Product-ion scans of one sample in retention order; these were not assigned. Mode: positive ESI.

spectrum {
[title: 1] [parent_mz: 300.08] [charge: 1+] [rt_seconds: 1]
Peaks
73.0476/270
74.0471/84
91.0581/488
93.0546/102
226.0439/54
228.0418/77
230.0214/53
268.9970/118
269.9979/1000
282.0534/57
284.0514/293
286.0296/648
288.0093/61
}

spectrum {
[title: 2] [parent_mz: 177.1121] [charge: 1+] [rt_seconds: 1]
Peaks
61.0293/1000
89.0605/445
121.0293/45
149.0235/805
149.0442/60
167.0556/336
169.0353/80
}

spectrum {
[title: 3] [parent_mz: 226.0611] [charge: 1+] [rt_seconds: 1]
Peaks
65.9286/155
65.9325/65
75.0444/34
149.8300/26
170.1458/29
208.0333/35
210.0108/39
210.0298/66
212.0093/274
226.0627/1000
}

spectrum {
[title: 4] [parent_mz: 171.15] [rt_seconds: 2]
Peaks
55.0552/122
69.0706/32
72.0453/533
83.0863/111
89.0717/520
93.0532/14
96.0320/14
97.1019/21
107.0862/16
119.1345/14
171.1494/1000
}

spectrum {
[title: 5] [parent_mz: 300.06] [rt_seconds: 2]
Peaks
66.0434/283
73.0476/196
74.0471/59
75.0445/49
91.0581/314
92.0574/132
93.0549/57
156.1138/40
227.0409/56
228.0413/142
267.9977/53
268.9973/155
269.9968/1000
271.9772/39
284.0502/409
285.0287/52
286.0294/485
300.0615/612
}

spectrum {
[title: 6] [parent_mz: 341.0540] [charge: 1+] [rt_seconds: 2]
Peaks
73.0476/528
75.0268/25
79.0218/34
91.0581/1000
93.0373/28
119.8583/17
252.3188/16
254.9651/18
268.9790/194
269.0122/18
270.9931/32
285.0103/283
299.0627/23
312.8861/18
341.0551/390
}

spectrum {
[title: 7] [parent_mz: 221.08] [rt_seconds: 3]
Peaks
57.0707/33
73.0476/456
75.0268/19
83.0861/17
91.0581/1000
105.0731/22
109.1015/20
111.0807/28
121.0650/23
137.0966/20
149.0450/109
165.0917/19
167.0555/363
169.0346/207
181.0714/206
193.1594/60
195.0866/114
197.0671/29
}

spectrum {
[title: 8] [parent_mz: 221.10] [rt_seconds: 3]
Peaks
57.0708/27
73.0476/456
83.0860/23
91.0581/1000
109.1019/20
111.0807/29
121.0650/32
137.0965/31
149.0452/89
151.0247/61
153.0907/24
165.0916/60
167.0555/498
169.0347/268
175.1477/24
181.0715/270
193.1594/60
195.0872/150
}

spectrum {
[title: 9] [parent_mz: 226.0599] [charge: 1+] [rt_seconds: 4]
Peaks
71.0355/24
73.0476/26
91.0579/50
91.1066/23
92.0570/30
93.0546/31
118.9635/22
143.1137/21
210.0114/77
210.0303/145
211.0096/30
212.0090/328
220.0778/24
226.0625/1000
}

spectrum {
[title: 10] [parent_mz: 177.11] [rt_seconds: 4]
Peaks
61.0293/1000
61.9405/33
65.9299/273
89.0604/488
121.1011/44
149.0237/737
149.0439/35
167.0556/351
169.0348/228
}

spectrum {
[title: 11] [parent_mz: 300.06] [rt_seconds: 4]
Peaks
73.0477/241
91.0580/500
92.0572/65
93.0549/220
121.9475/57
227.0414/69
228.0425/57
229.0197/56
230.0208/66
267.9967/78
268.0221/58
268.9976/189
269.9973/1000
282.0530/48
284.0506/539
285.0292/61
286.0287/738
300.0611/833
}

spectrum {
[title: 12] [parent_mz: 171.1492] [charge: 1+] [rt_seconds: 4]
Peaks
55.0552/112
66.0440/54
66.0477/37
69.0707/62
72.0452/524
81.0706/12
83.0863/179
89.0716/614
93.0581/26
94.0611/14
171.1493/1000
}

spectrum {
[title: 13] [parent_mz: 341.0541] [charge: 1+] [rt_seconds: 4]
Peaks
61.0112/20
62.9906/15
69.9342/12
72.9099/12
73.0476/426
75.0269/13
79.0217/26
91.0580/1000
105.0742/16
230.2704/13
267.0000/18
268.9791/192
269.0112/20
285.0096/312
285.0354/17
299.0613/26
324.9853/28
341.0547/468
}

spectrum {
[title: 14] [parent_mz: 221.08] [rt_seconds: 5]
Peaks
61.0111/17
73.0476/481
75.0269/16
91.0581/1000
109.1018/19
111.0808/59
121.0651/21
149.0453/108
151.0246/63
165.0911/17
167.0556/392
169.0351/233
175.1482/23
179.0553/22
181.0710/224
193.1582/67
195.0871/125
197.0670/23
}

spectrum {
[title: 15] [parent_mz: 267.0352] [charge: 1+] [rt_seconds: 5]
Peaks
73.0475/529
91.0584/1000
218.2757/110
225.0429/126
227.0216/408
229.0017/403
252.9845/123
}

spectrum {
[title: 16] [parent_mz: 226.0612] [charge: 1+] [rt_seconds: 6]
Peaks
73.0475/31
91.0580/54
92.0572/55
93.0546/58
210.0122/65
210.0314/138
211.0083/28
212.0094/430
226.0626/1000
}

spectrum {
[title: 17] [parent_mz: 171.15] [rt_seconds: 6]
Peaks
55.0552/142
56.0307/14
66.0419/40
66.0455/60
69.0706/72
72.0452/633
83.0864/208
89.0716/686
107.0857/13
171.1494/1000
}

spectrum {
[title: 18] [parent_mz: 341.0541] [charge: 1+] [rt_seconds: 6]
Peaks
73.0476/460
75.0268/20
79.0219/16
91.0580/1000
100.0576/13
210.1387/15
211.9410/14
268.9787/227
270.9948/18
285.0101/270
299.0605/20
324.9880/62
328.0789/14
341.0553/347
}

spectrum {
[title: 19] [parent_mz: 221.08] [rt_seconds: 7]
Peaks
57.0708/68
73.0476/478
91.0581/1000
93.0372/25
109.1019/24
111.0809/22
121.0650/21
149.0446/113
151.0239/52
165.0915/26
167.0556/364
169.0350/294
171.0144/26
177.0769/20
181.0715/257
193.1590/56
195.0871/128
197.0661/23
}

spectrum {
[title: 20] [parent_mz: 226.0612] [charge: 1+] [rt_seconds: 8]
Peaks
65.9662/24
73.0476/29
91.0578/43
92.0572/41
93.0380/25
93.0547/29
210.0113/48
210.0300/60
211.0098/24
212.0091/366
226.0625/1000
}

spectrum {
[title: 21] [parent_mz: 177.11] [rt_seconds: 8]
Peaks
61.0293/1000
65.9315/176
65.9352/71
89.0603/645
107.0528/37
107.0867/35
121.0286/57
149.0237/761
149.0444/66
167.0554/380
169.0348/213
}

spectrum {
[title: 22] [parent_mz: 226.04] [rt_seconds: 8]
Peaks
73.0474/29
77.9250/14
91.0579/57
92.0573/20
93.0548/18
100.8685/16
135.9162/16
210.0119/23
210.0306/89
212.0088/221
226.0428/1000
}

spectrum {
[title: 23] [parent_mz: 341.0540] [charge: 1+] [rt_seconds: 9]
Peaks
61.0112/22
73.0476/365
85.1023/16
91.0580/1000
105.0740/23
138.9648/15
153.0963/15
268.9793/161
269.0060/20
270.9952/25
271.0283/14
285.0094/294
299.0627/20
303.0230/24
324.9878/59
341.0546/393
}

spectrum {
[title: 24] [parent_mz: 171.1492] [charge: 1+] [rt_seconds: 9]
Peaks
55.0552/112
66.9986/13
69.0705/56
72.0452/506
83.0864/206
89.0716/546
97.1020/20
107.0860/17
171.1494/1000
}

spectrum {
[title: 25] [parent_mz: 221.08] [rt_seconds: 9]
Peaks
57.0708/25
61.0113/19
73.0476/479
91.0581/1000
109.1019/26
111.0811/24
137.0961/17
149.0452/87
151.0246/57
163.0606/17
167.0557/370
169.0350/198
171.0144/16
175.1486/16
181.0713/270
193.1590/31
195.0869/108
197.0665/29
}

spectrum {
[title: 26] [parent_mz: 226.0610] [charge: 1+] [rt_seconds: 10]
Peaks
65.9327/208
73.0474/36
75.0268/24
91.0578/34
93.0550/33
179.1640/25
210.0107/93
210.0308/113
212.0093/353
226.0626/1000
}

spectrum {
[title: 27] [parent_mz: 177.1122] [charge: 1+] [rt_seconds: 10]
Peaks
61.0293/1000
89.0604/674
107.0528/48
121.0286/80
131.0860/41
149.0236/821
149.0440/52
167.0554/380
169.0350/217
}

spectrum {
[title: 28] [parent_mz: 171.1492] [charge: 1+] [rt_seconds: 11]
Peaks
55.0552/182
57.0528/17
69.0706/77
72.0452/607
83.0863/177
86.0969/14
89.0716/623
94.9512/13
97.0651/16
171.1494/1000
}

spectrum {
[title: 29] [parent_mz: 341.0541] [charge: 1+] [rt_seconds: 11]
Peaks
61.0112/23
73.0476/361
75.0264/14
79.0219/22
91.0580/1000
152.0642/15
254.9648/15
263.1489/16
267.0001/19
268.9791/203
269.0135/24
285.0100/282
299.0627/25
303.0202/26
324.9863/59
341.0544/350
}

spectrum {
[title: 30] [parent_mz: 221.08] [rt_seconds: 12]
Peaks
57.0707/31
61.0113/23
73.0476/425
75.0268/20
91.0581/1000
111.0812/69
121.0655/23
127.1576/21
137.0970/26
149.0446/110
151.0247/25
153.0907/26
167.0556/423
169.0348/319
181.0712/242
193.1594/30
195.0869/112
197.0672/30
}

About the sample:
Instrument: Q Exactive Plus
Preparation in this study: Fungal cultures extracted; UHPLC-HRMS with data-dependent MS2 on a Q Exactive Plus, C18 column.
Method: UHPLC-HRMS ddMS2 C18 Q Exactive Plus
Run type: medium control
Data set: environmental fungi dataset 01
Tags: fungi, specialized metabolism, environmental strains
